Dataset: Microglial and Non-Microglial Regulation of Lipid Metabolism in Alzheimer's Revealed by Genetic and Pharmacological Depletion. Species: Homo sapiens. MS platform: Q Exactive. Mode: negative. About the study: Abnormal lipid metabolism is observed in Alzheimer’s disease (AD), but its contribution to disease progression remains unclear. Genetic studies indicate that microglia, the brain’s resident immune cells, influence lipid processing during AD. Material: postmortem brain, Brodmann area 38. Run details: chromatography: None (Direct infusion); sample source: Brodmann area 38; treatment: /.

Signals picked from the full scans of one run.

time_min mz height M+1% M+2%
3.22 753.989 6.6e4 - -
3.22 721.331 3.4e4 - -
3.24 695.540 5.0e4 - -
3.26 700.477 8.0e4 - -
3.26 836.936 6.9e4 - -
3.26 682.440 4.8e4 - -
3.26 954.833 4.8e4 - -
3.26 588.501 4.7e4 - -
3.26 906.652 3.7e4 - -
3.28 854.490 5.1e4 - -
3.29 797.044 8.0e4 - -
3.29 887.471 7.2e4 - -
3.29 750.476 6.6e4 - -
3.29 658.438 5.3e4 - -
3.29 667.509 5.3e4 - -
3.31 773.487 5.9e4 - -
3.31 827.556 5.8e4 - -
3.31 710.945 4.3e4 - -
3.31 643.548 3.9e4 - -
3.31 558.309 3.5e4 - -
3.33 930.626 6.4e4 - -
3.33 843.510 6.3e4 - -
3.33 846.541 5.7e4 - -
3.33 570.335 5.7e4 - -
3.33 867.510 5.5e4 - -
3.33 943.794 4.4e4 - -
3.33 845.558 3.6e4 - -
3.34 822.572 8.2e4 - -
3.34 905.510 7.7e4 - -
3.34 908.529 5.8e4 - -
3.34 742.934 5.3e4 - -
3.34 766.565 5.2e4 - -
3.34 736.433 5.0e4 - -
3.34 847.524 4.9e4 - -
3.34 984.816 4.7e4 - -
3.34 592.561 4.5e4 - -
3.34 602.513 3.8e4 - -
3.35 789.971 6.8e4 - -
3.35 843.530 6.1e4 - -
3.35 723.490 6.0e4 - -
3.35 651.401 5.9e4 - -
3.35 955.556 5.6e4 - -
3.35 828.569 5.0e4 - -
3.35 919.665 4.8e4 - -
3.36 845.602 4.7e4 - -
3.36 619.380 4.7e4 - -
3.37 762.514 7.4e4 - -
3.37 770.499 5.7e4 - -
3.37 889.555 5.2e4 - -
3.37 659.379 4.9e4 - -
3.37 783.494 3.9e4 - -
3.38 698.966 7.0e4 - -
3.38 700.980 6.6e4 - -
3.38 776.502 4.4e4 - -
3.38 871.618 4.1e4 - -
3.38 988.835 6.4e4 - -
3.38 759.495 4.1e4 - -
3.40 682.440 4.4e4 - -
3.43 617.867 7.4e4 - -
3.43 580.860 7.1e4 - -
3.43 604.357 7.0e4 - -
3.43 581.509 4.8e4 - -
3.43 906.652 4.1e4 - -
3.44 737.587 7.3e4 - -
3.44 723.510 7.1e4 - -
3.44 753.557 7.0e4 - -
3.44 773.547 6.9e4 - -
3.44 768.950 6.3e4 - -
3.44 858.463 6.3e4 - -
3.44 725.526 6.0e4 - -
3.44 752.543 5.9e4 - -
3.44 785.509 5.8e4 - -
3.44 826.671 5.7e4 - -
3.44 586.346 5.6e4 - -
3.44 591.472 5.1e4 - -
3.44 845.603 4.5e4 - -
3.45 593.449 5.8e4 - -
3.45 573.325 5.8e4 - -
3.45 984.817 4.1e4 - -
3.45 723.450 6.2e4 - -
3.45 922.647 4.7e4 - -
3.46 742.934 6.5e4 - -
3.46 976.921 5.6e4 - -
3.46 567.350 3.9e4 - -
3.47 847.524 7.6e4 - -
3.47 637.475 4.2e4 - -
3.47 658.439 3.3e4 - -
3.48 620.860 6.2e4 - -
3.48 594.957 5.1e4 - -
3.48 802.510 4.3e4 - -
3.49 692.937 7.5e4 - -
3.49 820.557 5.9e4 - -
3.49 851.555 5.9e4 - -
3.49 582.875 5.0e4 - -
3.49 901.536 4.3e4 - -
3.50 729.009 4.4e4 - -
3.50 804.947 4.3e4 - -
3.52 601.492 3.6e4 - -
3.52 570.335 5.5e4 - -
3.52 712.434 4.7e4 - -
3.53 826.545 5.6e4 - -
3.53 948.833 5.0e4 - -
3.53 630.372 4.9e4 - -
3.53 831.530 4.6e4 - -
3.53 683.466 4.2e4 - -
3.53 772.479 3.8e4 - -
3.53 736.434 3.7e4 - -
3.53 842.498 3.5e4 - -
3.54 781.512 8.0e4 - -
3.54 862.646 7.3e4 - -
3.54 753.010 7.0e4 - -
3.54 880.505 6.5e4 - -
3.54 789.971 6.1e4 - -
3.54 840.525 5.8e4 - -
3.54 908.529 5.7e4 - -
3.54 591.224 5.4e4 - -
3.54 724.444 5.1e4 - -
3.54 768.547 4.9e4 - -
3.54 651.401 4.7e4 - -
3.54 821.546 4.5e4 - -
3.54 871.618 4.2e4 - -
3.54 854.578 3.9e4 - -
3.55 889.555 8.0e4 - -
3.55 826.509 7.6e4 - -
3.55 619.381 5.6e4 - -
3.55 916.492 4.8e4 - -
3.55 724.426 4.2e4 - -
3.55 602.514 3.7e4 - -
3.56 843.510 4.8e4 - -
3.58 563.518 6.5e4 - -
3.58 586.345 5.9e4 - -
3.60 698.966 6.8e4 - -
3.60 771.388 6.8e4 - -
3.60 887.471 6.7e4 - -
3.61 715.500 7.1e4 - -
3.61 750.476 6.9e4 - -
3.61 872.834 6.8e4 - -
3.61 919.830 6.3e4 - -
3.61 934.934 6.3e4 - -
3.61 682.440 5.7e4 - -
3.61 954.833 5.2e4 - -
3.61 870.550 4.8e4 - -
3.61 759.495 4.1e4 - -
3.61 658.439 4.1e4 - -
3.62 700.981 7.6e4 - -
3.62 776.503 7.2e4 - -
3.62 582.373 6.4e4 - -
3.62 850.515 5.9e4 - -
3.62 560.955 5.6e4 - -
3.62 820.556 5.6e4 - -
3.62 813.578 5.5e4 - -
3.62 830.584 4.6e4 - -
3.62 802.532 4.6e4 - -
3.62 673.388 4.0e4 - -
3.63 994.935 6.3e4 - -
3.63 867.512 5.6e4 - -
3.63 692.937 4.8e4 - -
3.63 622.481 4.2e4 - -
3.64 858.463 6.5e4 - -
3.64 794.525 6.2e4 - -
3.64 732.475 6.1e4 - -
3.64 798.557 5.5e4 - -
3.64 581.509 5.5e4 - -
3.65 585.322 7.9e4 - -
3.65 570.336 7.6e4 - -
3.65 588.488 7.5e4 - -
3.65 826.671 7.4e4 - -
3.65 835.568 7.2e4 - -
3.65 592.562 6.7e4 - -
3.65 838.585 6.6e4 - -
3.65 916.492 6.2e4 - -
3.65 573.324 5.7e4 - -
3.65 789.971 5.5e4 - -
3.65 769.552 5.2e4 - -
3.65 709.555 5.1e4 - -
3.65 723.510 4.9e4 - -
3.65 615.253 5.3e4 - -
3.65 659.941 5.3e4 - -
3.66 754.568 4.5e4 - -
3.66 709.456 3.5e4 - -
3.68 729.557 6.7e4 - -
3.68 729.008 4.7e4 - -
3.68 948.833 4.2e4 - -
3.69 753.556 6.6e4 - -
3.69 561.374 6.0e4 - -
3.69 724.522 5.7e4 - -
3.69 768.548 5.3e4 - -
3.69 773.989 5.1e4 - -
3.70 604.358 6.7e4 - -
3.70 845.603 6.5e4 - -
3.70 647.459 5.2e4 - -
3.70 623.461 3.8e4 - -
3.72 597.504 5.4e4 - -
3.72 597.469 5.3e4 - -
3.72 591.472 4.7e4 - -
3.72 659.380 4.7e4 - -
3.73 574.309 4.9e4 - -
3.73 604.860 3.5e4 - -
3.76 627.554 7.3e4 - -
3.76 620.860 5.6e4 - -
3.76 592.262 4.9e4 - -
3.76 843.509 3.9e4 - -
3.76 772.479 3.5e4 - -
3.76 888.660 3.5e4 - -
3.77 709.958 4.0e4 - -
3.78 594.957 4.2e4 - -
3.78 854.489 4.0e4 - -
3.78 588.502 3.8e4 - -
3.79 762.514 6.1e4 - -
3.79 610.952 4.1e4 - -
3.79 834.261 3.6e4 - -
3.79 580.958 3.6e4 - -
3.81 723.450 5.8e4 - -
3.81 736.434 4.4e4 - -
3.81 955.556 3.8e4 - -
3.82 603.317 6.3e4 - -
3.82 701.487 6.1e4 - -
3.82 619.380 5.5e4 - -
3.82 659.379 5.2e4 - -
3.82 683.495 4.6e4 - -
3.82 796.570 3.9e4 - -
3.82 725.526 3.9e4 - -
3.82 718.998 3.8e4 - -
3.82 569.400 2.1e4 - -
3.83 828.569 6.2e4 - -
3.83 845.603 5.7e4 - -
3.83 630.371 5.1e4 - -
3.83 615.253 4.7e4 - -
3.83 851.555 4.7e4 - -
3.84 675.944 5.1e4 - -
3.84 737.587 4.5e4 - -
3.84 731.499 4.5e4 - -
3.84 681.524 4.3e4 - -
3.84 721.331 4.2e4 - -
3.86 596.351 4.7e4 - -
3.86 622.481 4.6e4 - -
3.87 889.554 7.6e4 - -
3.87 729.008 6.7e4 - -
3.87 908.530 5.6e4 - -
3.87 753.011 5.3e4 - -
3.87 789.971 4.7e4 - -
3.87 751.522 3.8e4 - -
3.88 742.934 7.2e4 - -
3.88 573.325 5.8e4 - -
3.88 724.444 5.4e4 - -
3.88 588.501 5.2e4 - -
3.88 781.510 4.9e4 - -
3.88 802.952 4.4e4 - -
3.88 812.572 4.2e4 - -
3.88 715.468 4.2e4 - -
3.89 700.981 6.6e4 - -
3.89 582.875 5.4e4 - -
3.89 843.510 4.3e4 - -
3.91 820.477 7.2e4 - -
3.91 602.514 4.5e4 - -
3.91 840.524 4.3e4 - -
3.92 585.322 5.8e4 - -
3.93 863.650 5.2e4 - -
3.93 626.522 4.5e4 - -
3.93 773.487 6.9e4 - -
3.93 682.439 5.9e4 - -
3.94 984.817 3.8e4 - -
3.96 773.547 4.9e4 - -
3.98 592.943 6.6e4 - -
